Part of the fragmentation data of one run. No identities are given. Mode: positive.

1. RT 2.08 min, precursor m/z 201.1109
{"m_z": [80.8742,93.8951,103.0898,113.9625,118.0928,121.0664,123.0760,129.9530,139.0746,140.0726,141.0908,155.1105,165.0930,167.1081,169.0438,181.1014,182.0889,183.0985,184.1033,184.1438,192.0370,201.1111], "rel_int": [14,12,12,12,13,11,12,14,13,12,12,11,26,41,13,14,28,31,14,12,13,100]}

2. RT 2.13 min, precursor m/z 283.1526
{"m_z": [81.0691,86.0972,95.0485,97.0317,105.0344,114.0898,137.0609,167.1057,177.1168,195.1289,218.0838,223.0946,239.1320,243.0023,248.1296,252.0433,252.0717,265.1436,265.2569,267.0419,267.1329,283.1512], "rel_int": [11,14,11,13,12,12,12,11,13,20,13,32,13,12,13,12,13,27,12,11,12,100]}

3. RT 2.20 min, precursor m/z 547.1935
{"m_z": [137.0564,143.8405,149.0581,163.0742,187.0954,204.1243,227.1172,233.0782,234.0824,241.9994,245.0207,247.1317,261.1255,266.0229,271.1440,283.1180,285.1641,337.1053,338.1055,339.1172,385.0930,464.0939], "rel_int": [6,5,6,5,6,9,6,11,8,6,6,6,6,5,5,6,9,100,19,9,9,6]}

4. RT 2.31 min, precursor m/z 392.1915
{"m_z": [145.0447,163.0756,164.0743,167.0701,168.0756,181.0907,187.1018,187.1214,195.1008,196.1042,207.1038,209.0766,210.0887,213.1131,214.1147,214.1651,219.0693,233.0798,266.0522,323.2189,328.1299,359.1716], "rel_int": [15,15,16,46,28,15,15,14,46,19,13,49,13,100,28,14,13,38,14,13,28,14]}

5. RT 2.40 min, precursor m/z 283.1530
{"m_z": [95.0510,99.0472,121.0642,125.0621,125.0954,140.1125,149.1043,153.0550,168.0760,178.0806,179.1033,183.0676,207.0996,209.1189,215.0650,221.0323,247.1255,249.1484,255.0811,265.1385,266.1387,283.1510], "rel_int": [13,12,8,8,8,10,8,11,8,8,10,8,15,15,9,8,10,9,10,11,11,100]}

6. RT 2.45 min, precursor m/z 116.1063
{"m_z": [80.9440,89.0625,95.0447,97.0259,99.0413,99.0809,116.1056], "rel_int": [8,6,9,9,10,10,100]}

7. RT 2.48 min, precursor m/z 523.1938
{"m_z": [132.0997,163.0578,179.0582,193.0715,205.0884,209.0794,214.0547,228.1371,263.1262,265.1404,267.1214,281.1329,293.1031,307.1039,307.1491,311.1265,337.1069,338.1087,339.1377,365.1404,392.7028,509.1472], "rel_int": [12,13,8,10,8,19,8,9,8,14,11,15,9,19,13,11,100,38,17,9,8,8]}

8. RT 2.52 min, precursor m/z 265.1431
{"m_z": [103.0736,110.9334,111.0418,122.1053,123.0793,142.1030,145.0980,161.1000,173.0989,175.0762,191.1123,193.0859,220.0874,228.1277,229.1237,245.0081,247.0598,247.1343,249.1110,249.1639,252.0811,265.1407], "rel_int": [16,13,15,15,15,15,20,21,14,25,15,25,14,25,15,14,16,23,16,14,14,100]}

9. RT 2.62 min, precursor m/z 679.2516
{"m_z": [207.1057,225.1115,285.9123,313.1433,325.1515,337.1033,338.1090,339.1838,363.1001,365.1380,365.1923,366.1417,367.2134,594.7745], "rel_int": [5,5,4,4,4,41,9,4,4,100,8,32,5,5]}

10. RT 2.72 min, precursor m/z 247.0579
{"m_z": [95.0873,119.0842,127.0797,131.0055,135.0809,157.0499,161.0560,171.0051,171.0972,175.0324,185.1199,193.1213,195.1373,207.0972,210.1550,211.1329,213.1167,229.0443,229.1088,229.1424,230.1047,247.0587], "rel_int": [4,5,5,4,4,7,4,6,4,4,4,5,4,4,4,10,6,4,6,4,4,100]}

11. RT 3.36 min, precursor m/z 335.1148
{"m_z": [85.0619,95.0475,105.0324,122.0986,137.0912,145.0134,149.0585,150.0627,155.1133,160.9933,179.0018,207.0520,230.0697,231.0718,232.0626,233.0691,243.0425,243.1974,267.0534,282.0837,297.2041,333.1609], "rel_int": [6,6,19,6,6,9,27,40,5,9,11,7,100,11,9,5,6,6,7,6,5,6]}

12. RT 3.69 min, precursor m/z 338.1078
{"m_z": [107.0475,109.1091,120.0537,135.0808,141.0553,165.0947,179.1060,181.0345,181.1175,187.1350,207.1030,211.1071,222.0827,241.2487,244.0975,277.1895,317.1171,319.1921,321.1684,324.2132,336.1861,338.1081], "rel_int": [20,22,19,22,20,21,22,20,22,28,20,20,22,20,21,20,63,24,37,22,40,100]}

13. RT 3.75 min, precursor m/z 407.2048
{"m_z": [113.0581,149.0604,149.1235,154.0993,155.0979,159.9051,221.1341,227.1248,233.0787,245.1387,251.1263,285.1318,293.1300,373.1994,373.2453,374.1854,389.2285,389.2596,391.2537,405.1108,405.1755,407.2025], "rel_int": [9,10,10,9,9,9,10,11,26,9,33,10,10,10,13,12,14,14,10,18,14,100]}

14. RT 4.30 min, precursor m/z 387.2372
{"m_z": [85.0272,105.0733,125.0950,127.0754,141.0861,180.1104,182.8203,183.1007,203.1487,255.1521,267.1234,293.2120,301.1276,352.2096,353.1994,355.2097,368.2382,369.2350,371.2191,385.2029,385.2713,387.2336], "rel_int": [53,41,54,55,42,42,38,78,41,37,45,39,47,39,40,42,61,41,57,41,38,100]}

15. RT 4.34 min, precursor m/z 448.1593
{"m_z": [149.0233,150.0240,163.0734,191.1451,207.0644,208.0676,209.1186,227.1262,233.0843,243.1074,261.1105,265.1063,266.1093,283.1189,393.2480,411.2400,411.2751,413.1200,429.2503,431.1849,431.2355,433.2570], "rel_int": [51,11,6,9,100,28,5,7,8,5,7,15,8,6,6,6,6,13,13,5,5,7]}

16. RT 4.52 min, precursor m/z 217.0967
{"m_z": [97.1004,99.0790,105.0321,111.0467,126.1338,131.0477,160.9932,170.1260,173.0816,179.0104,181.1230,183.1040,183.1350,189.1338,195.0432,195.1210,197.0081,199.0978,201.1140,201.1563,217.0987], "rel_int": [18,15,19,11,14,11,12,16,17,17,12,13,12,14,21,3,11,4,15,11,100]}

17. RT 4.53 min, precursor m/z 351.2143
{"m_z": [107.0838,115.1094,133.1014,145.0616,149.0597,155.0859,155.1047,159.1162,165.0873,185.1311,187.1026,189.1311,214.9691,232.1238,242.7735,247.0978,248.0880,297.0643,322.1553,331.6867,349.1966,351.2149], "rel_int": [7,8,8,8,8,7,8,7,7,7,9,9,9,9,10,8,8,8,7,9,13,100]}

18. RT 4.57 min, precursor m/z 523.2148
{"m_z": [96.0590,123.0429,125.1177,155.1154,167.1132,178.0302,179.1033,202.1343,207.0973,224.1047,261.1125,283.1529,310.1804,337.1042,404.1714,463.1930,464.1969,465.2083,520.3272,521.2725,521.3431,523.2159], "rel_int": [18,17,25,17,16,18,22,16,29,20,46,18,17,22,15,42,20,18,15,26,47,100]}

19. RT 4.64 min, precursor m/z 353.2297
{"m_z": [91.9445,105.0304,105.0671,106.9459,123.0760,137.0611,143.0692,147.1181,149.0234,169.0102,211.1013,217.0372,223.1653,301.1413,301.1723,317.2306,319.0867,330.1604,335.2127,337.1940,351.2112,353.2282], "rel_int": [11,10,12,10,11,13,11,20,10,11,11,11,10,18,12,11,11,12,21,12,27,100]}

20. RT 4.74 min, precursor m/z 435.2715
{"m_z": [115.0666,152.0754,155.1031,159.1195,196.1467,202.1073,210.1148,217.1486,223.0941,223.1268,227.1295,230.1331,233.0715,245.1349,305.1387,377.2236,399.2392,416.2757,417.2616,433.1762,433.2573,435.2735], "rel_int": [9,9,16,9,9,10,10,12,11,10,20,9,19,16,15,10,40,14,12,14,23,100]}

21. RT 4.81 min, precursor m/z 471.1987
{"m_z": [86.0973,113.0625,145.0663,167.1059,179.1113,205.0522,231.1415,233.0804,261.1107,262.1135,265.1863,269.1366,303.1636,340.2083,419.2782,435.2702,455.2383,468.2975,469.1491,469.2515,469.3012,471.1940], "rel_int": [11,10,10,10,11,10,12,46,100,48,10,12,13,11,11,12,12,11,53,12,16,15]}

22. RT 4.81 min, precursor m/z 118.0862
{"m_z": [100.0329,100.0747,118.0878], "rel_int": [15,20,100]}

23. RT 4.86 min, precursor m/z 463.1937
{"m_z": [86.0743,117.0925,149.0969,170.0557,181.1200,183.0997,227.1285,243.1449,251.1321,261.1103,269.1380,269.1869,299.1693,321.2099,329.2506,347.1148,348.1054,393.1791,425.2538,443.2522,461.2108,463.1960], "rel_int": [9,9,13,9,9,9,9,9,10,18,9,9,10,10,11,9,11,12,16,9,20,100]}

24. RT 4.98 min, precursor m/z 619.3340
{"m_z": [157.1099,161.0940,171.1014,197.1188,213.1144,227.1264,232.1357,277.1046,307.1898,333.2063,337.1057,361.1977,365.1315,389.2243,407.2606,415.2351,419.2403,469.2215,475.2562,556.3120,617.2979,617.3669], "rel_int": [41,39,54,41,49,41,63,48,79,46,46,48,51,41,42,44,40,40,50,41,53,100]}

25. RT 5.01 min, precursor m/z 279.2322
{"m_z": [98.1039,107.0851,117.0690,127.1100,139.1121,149.0947,149.1309,163.0883,163.1114,171.0996,193.1019,218.1134,220.1143,222.1036,232.1812,233.1373,234.2332,235.2413,261.2230,262.2231,263.1762,279.2340], "rel_int": [19,28,32,56,22,28,20,24,24,20,20,27,20,20,20,30,21,20,44,21,20,100]}

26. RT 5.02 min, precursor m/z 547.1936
{"m_z": [125.1200,155.0858,211.0967,223.1060,233.0780,261.1064,265.1486,304.1743,337.1049,338.1065,361.1919,364.3478,381.2108,387.1447,398.2807,407.2037,432.2474,493.3663,511.3311,531.2940,545.2592,545.3460], "rel_int": [5,5,5,6,32,9,5,5,100,25,6,6,5,5,5,8,5,5,8,5,9,10]}

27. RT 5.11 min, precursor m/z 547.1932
{"m_z": [127.0777,143.1074,173.1286,191.1154,199.1020,217.1438,233.0790,235.0860,245.1611,309.2081,314.2198,337.1058,338.1080,487.2615,513.2981,527.3317,544.2582,545.2684,545.3459], "rel_int": [6,4,4,4,4,8,16,5,5,5,4,100,18,4,4,4,5,8,9]}

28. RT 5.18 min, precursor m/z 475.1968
{"m_z": [105.0333,117.0921,149.0246,149.0591,159.0718,163.0758,173.1302,193.0846,194.0868,207.0632,209.1534,211.0934,234.0854,261.1115,265.1025,265.1404,267.1601,295.1893,341.1028,411.3234,429.3340,473.2589], "rel_int": [17,36,17,100,12,28,11,17,9,9,9,9,9,16,9,9,10,12,10,10,11,9]}

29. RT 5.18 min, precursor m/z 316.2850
{"m_z": [105.0332,149.0596,150.0630,279.2311,280.2623,297.2473,316.2843], "rel_int": [21,100,11,13,7,4,22]}

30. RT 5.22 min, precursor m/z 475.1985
{"m_z": [105.0296,117.0882,149.0226,149.0593,149.0957,153.1017,161.0347,163.0753,164.0756,182.0844,199.1087,199.1452,207.0628,227.1242,237.0747,260.8062,261.1149,310.1277,415.1875,455.2691,460.2639,473.2480], "rel_int": [15,17,37,33,11,10,11,100,19,11,10,11,15,14,16,11,13,11,16,17,14,25]}

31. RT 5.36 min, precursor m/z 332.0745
{"m_z": [105.0104,149.0263,150.0294,277.1554,279.1677], "rel_int": [13,100,12,7,6]}

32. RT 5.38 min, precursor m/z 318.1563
{"m_z": [83.0485,97.0231,97.0584,107.0372,109.0478,115.0314,121.0531,135.0551,148.9962,149.9946,200.0628,249.1076,252.1564,254.1685,264.1528,281.0851,282.1496,283.1570,300.1534,301.1549,303.0874,318.1564], "rel_int": [2,2,3,3,4,2,2,3,5,5,2,4,3,2,3,3,16,4,8,4,2,100]}

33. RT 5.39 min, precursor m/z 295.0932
{"m_z": [95.0437,99.0359,103.0088,119.0320,121.0478,123.0581,125.0403,127.0532,152.9439,161.0623,163.0363,165.0466,185.0550,189.0779,231.1118,233.1226,261.1035,275.0472,277.0912,278.0930,279.1060,295.0930], "rel_int": [16,15,18,24,24,20,32,50,18,20,26,32,15,17,21,23,45,15,66,23,75,100]}

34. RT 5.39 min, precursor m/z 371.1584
{"m_z": [97.0602,110.0435,111.0653,135.0704,148.9942,161.0587,173.0254,185.0848,199.0465,202.9771,214.9908,268.0424,268.1420,268.1772,269.1487,270.1549,313.0670,333.0987,333.1482,334.0919,337.0748,371.1588], "rel_int": [5,6,6,6,6,8,5,5,6,14,5,6,100,6,12,5,7,5,7,6,6,18]}

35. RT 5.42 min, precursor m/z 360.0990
{"m_z": [90.0164,105.0089,115.0489,119.0554,127.0822,139.0381,163.0380,164.0404,177.0880,183.0574,193.0550,193.0882,201.0651,217.0925,261.0552,263.0694,273.0988,301.1106,328.0877,343.0659,343.1700,345.1404], "rel_int": [5,19,6,8,5,10,100,16,5,6,4,7,11,8,5,6,4,4,4,7,6,7]}

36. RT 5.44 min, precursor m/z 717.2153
{"m_z": [95.8584,121.1057,124.0835,133.1011,149.0612,159.1118,177.0545,178.0565,189.0787,207.0650,265.1085,271.1766,337.1019,399.0723,400.0773,401.0817,405.2255,417.0823,573.1873,699.4025,715.3974,717.2155], "rel_int": [29,24,28,25,27,38,30,25,25,31,57,36,99,71,64,28,24,29,29,26,63,100]}

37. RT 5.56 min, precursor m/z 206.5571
{"m_z": [86.0696,90.0539,105.0328,105.0528,106.0372,115.0751,124.0837,142.0747,150.9499,160.9935,162.1301,163.0882,171.0969,181.0052,182.9923,195.0489,195.9769,196.0548,197.0191,204.0521], "rel_int": [28,38,94,19,40,34,29,42,35,37,21,24,31,32,25,100,18,25,13,29]}

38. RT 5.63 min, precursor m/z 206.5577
{"m_z": [81.0603,105.0346,106.0373,123.1114,125.0644,150.9939,160.9932,161.0108,163.1061,163.1442,165.1127,165.1285,179.0014,180.0144,194.9710,195.0459,195.0709,195.1098,197.0119,198.0193,204.0535], "rel_int": [40,100,29,14,41,31,23,35,34,19,24,36,31,34,24,69,27,5,53,34,34]}

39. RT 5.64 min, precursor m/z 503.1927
{"m_z": [105.0349,125.0973,149.0605,150.0628,187.0957,189.1202,193.0877,194.0904,261.1082,293.1034,337.1291,338.1324,496.3871,500.2309,501.2455], "rel_int": [15,7,100,16,4,6,26,6,5,23,14,5,4,6,5]}

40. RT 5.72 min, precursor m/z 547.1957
{"m_z": [233.0808,234.0800,337.1061,338.1093,339.1094,545.3633], "rel_int": [15,5,100,31,7,9]}

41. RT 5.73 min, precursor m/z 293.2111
{"m_z": [93.0707,97.0711,98.0587,107.0633,109.1051,121.1016,123.0765,133.1084,135.0802,140.8880,143.0837,151.1131,159.1151,165.1264,175.1038,179.1089,209.1182,216.9761,241.0793,275.1967,277.2155,293.2133], "rel_int": [13,16,12,13,13,13,13,14,17,14,13,30,14,23,12,13,19,13,16,23,19,100]}

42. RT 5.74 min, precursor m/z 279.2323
{"m_z": [109.1012,122.1078,131.0910,133.0648,135.0841,141.1273,149.0245,150.0308,153.1291,167.1138,177.1642,179.1462,179.1808,184.1777,203.1829,205.1655,207.1834,242.0834,257.0948,261.2201,277.2207,279.2287], "rel_int": [37,34,35,34,46,33,62,41,39,41,36,34,34,38,39,37,37,37,39,66,38,100]}

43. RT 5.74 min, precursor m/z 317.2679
{"m_z": [105.0341,106.0382,141.1290,149.0602,150.0634,151.0643,279.2315,297.2437], "rel_int": [15,5,6,100,31,7,9,4]}

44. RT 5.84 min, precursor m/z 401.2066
{"m_z": [78.1095,90.0540,90.0691,127.0732,132.0988,155.0512,161.1370,177.0556,183.0973,197.1364,211.1160,225.0730,249.1894,257.0832,321.9803,345.1395,369.2781,382.2129,385.2493,399.0783,399.2931,401.2060], "rel_int": [21,47,21,24,37,21,25,26,20,22,20,21,21,22,23,27,23,34,22,19,59,100]}

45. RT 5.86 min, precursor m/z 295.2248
{"m_z": [96.0591,97.1023,109.1008,127.1112,139.0675,141.0932,147.1302,153.1264,163.1086,175.1536,178.1337,189.1747,196.1412,209.1305,211.1303,220.9526,233.1210,241.1994,259.2090,261.2207,277.2166,295.2242], "rel_int": [24,28,31,24,21,33,24,22,33,25,22,34,22,27,23,22,22,22,23,32,44,100]}

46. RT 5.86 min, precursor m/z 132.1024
{"m_z": [86.0976,132.1022], "rel_int": [100,81]}

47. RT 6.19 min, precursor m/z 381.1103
{"m_z": [97.0965,101.0576,111.1180,113.0964,121.0994,125.0956,163.1468,175.0196,177.0875,189.1252,195.1182,196.1257,213.1601,216.1453,252.1101,266.9646,279.2300,319.2967,347.2477,363.3130,379.2227,381.1118], "rel_int": [12,11,11,12,13,11,8,14,10,10,9,12,12,11,8,9,9,12,10,10,12,100]}

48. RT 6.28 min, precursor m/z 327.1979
{"m_z": [85.0986,91.0592,119.0907,131.0830,149.1343,153.1656,163.0729,175.1350,177.0236,211.1821,212.8058,213.0929,215.0211,219.0860,225.1367,251.2455,277.2216,291.2306,298.3431,312.2491,325.2325,327.1962], "rel_int": [68,63,56,52,71,52,58,66,60,59,55,53,61,54,72,63,54,53,62,55,64,100]}

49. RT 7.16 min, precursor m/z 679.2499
{"m_z": [337.1036,338.1094,365.1359,366.1382,677.4821], "rel_int": [66,10,100,31,71]}

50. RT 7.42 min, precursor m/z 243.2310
{"m_z": [85.1020,86.0988,89.0566,95.0522,95.0832,97.0980,99.0785,103.0744,149.1016,149.1256,166.0867,173.1357,176.0776,179.1001,191.1421,197.1160,207.1452,225.1526,226.1799,227.1615,228.1092,243.2283], "rel_int": [20,24,22,24,22,21,26,21,18,24,19,29,17,29,28,18,19,18,16,14,13,100]}

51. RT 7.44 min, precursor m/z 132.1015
{"m_z": [81.8692,86.0952,87.1015,98.9639,111.0212,116.9676,117.9587,132.1000], "rel_int": [5,71,9,13,14,5,9,100]}

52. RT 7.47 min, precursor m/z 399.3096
{"m_z": [95.0855,99.0413,121.0949,122.0989,145.0975,177.1574,193.1571,197.0107,281.2462,303.3531,305.3124,341.2761,354.2499,357.2606,360.1407,379.3075,380.3431,390.7238,397.3093,397.3925,397.4202,399.3087], "rel_int": [7,9,7,7,12,8,7,8,6,7,7,8,7,8,6,8,7,7,9,8,8,100]}

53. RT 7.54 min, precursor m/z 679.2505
{"m_z": [133.0871,337.1058,338.1075,365.1357,365.2170,366.1382,367.1457,495.4120], "rel_int": [5,41,13,100,5,17,4,5]}

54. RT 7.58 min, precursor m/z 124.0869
{"m_z": [91.0260,124.0872], "rel_int": [8,100]}

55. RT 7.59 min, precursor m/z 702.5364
{"m_z": [87.0460,97.0982,103.0352,105.0315,118.0948,133.0834,161.1215,163.0748,177.1452,227.1290,227.2548,267.1834,301.1684,321.2488,337.1035,365.1361,377.2438,389.2432,685.9810,686.5235,700.4636,702.5334], "rel_int": [13,13,13,13,15,29,19,18,13,14,14,15,16,16,14,31,16,14,14,20,32,100]}

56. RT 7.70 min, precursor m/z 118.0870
{"m_z": [100.6862,118.0861], "rel_int": [8,100]}

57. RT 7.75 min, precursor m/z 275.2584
{"m_z": [85.0985,97.0629,109.0612,133.9924,137.0958,149.1284,153.1360,173.1570,184.9387,211.2108,221.0321,223.1680,243.1633,257.2500,257.2963,258.2218,258.2514,260.0233], "rel_int": [40,54,39,4,52,34,62,47,4,32,17,25,26,100,39,11,46,25]}

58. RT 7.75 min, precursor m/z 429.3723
{"m_z": [95.0872,101.0593,109.1027,121.0588,135.1176,140.0653,149.1414,181.0691,185.1334,211.1473,219.0623,225.1648,239.2334,245.2384,297.2418,393.3534,395.3497,411.3594,412.3463,413.3439,427.3471,429.3693], "rel_int": [29,19,21,19,17,19,22,18,31,31,18,20,21,18,19,34,19,27,19,18,30,100]}

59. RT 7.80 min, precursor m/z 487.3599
{"m_z": [122.1029,133.0871,149.0594,171.1068,203.1112,213.1093,233.1932,263.2014,276.2671,314.2873,367.3160,414.3623,425.3394,453.3415,467.3704,468.3808,469.1899,469.3493,470.3376,471.6560,485.3505,487.3612], "rel_int": [14,12,22,12,12,29,12,12,12,12,13,13,19,13,14,16,12,17,15,12,36,100]}

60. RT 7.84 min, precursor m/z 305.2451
{"m_z": [107.0713,113.0581,113.0750,146.0879,149.0605,157.0948,161.9857,172.1828,191.0822,201.1493,269.1804,271.1505,289.2867,303.2108,305.2481], "rel_int": [35,16,7,18,25,14,7,3,3,28,4,12,22,21,100]}

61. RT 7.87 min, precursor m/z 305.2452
{"m_z": [107.0693,135.8790,141.1616,145.0840,149.1552,191.1757,207.1310,248.1485,249.1797,251.1605,282.1535,289.2733,289.7434,289.8652,305.2484], "rel_int": [35,4,33,50,38,26,33,27,49,9,31,40,12,14,100]}

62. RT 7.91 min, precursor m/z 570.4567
{"m_z": [89.0570,121.0994,133.0882,145.0927,183.1377,201.1280,223.9948,232.1267,246.0334,257.2363,294.2069,299.1488,301.1691,306.1781,313.2714,321.2050,371.2311,512.4000,553.4329,567.4375,568.3799,570.4552], "rel_int": [19,17,27,17,17,16,23,20,16,16,17,23,22,16,23,26,25,17,100,19,22,92]}

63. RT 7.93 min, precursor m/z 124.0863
{"m_z": [84.0402,124.0868], "rel_int": [1,100]}

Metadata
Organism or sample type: Homo sapiens
Mass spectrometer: maXis
Study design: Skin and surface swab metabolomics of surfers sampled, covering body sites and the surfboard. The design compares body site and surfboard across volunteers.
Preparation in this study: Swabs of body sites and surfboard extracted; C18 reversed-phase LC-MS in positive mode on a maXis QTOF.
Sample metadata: material: skin swab: Foot; method: C18 reversed phase, positive mode, maXis
Study: Surferbiome Ireland
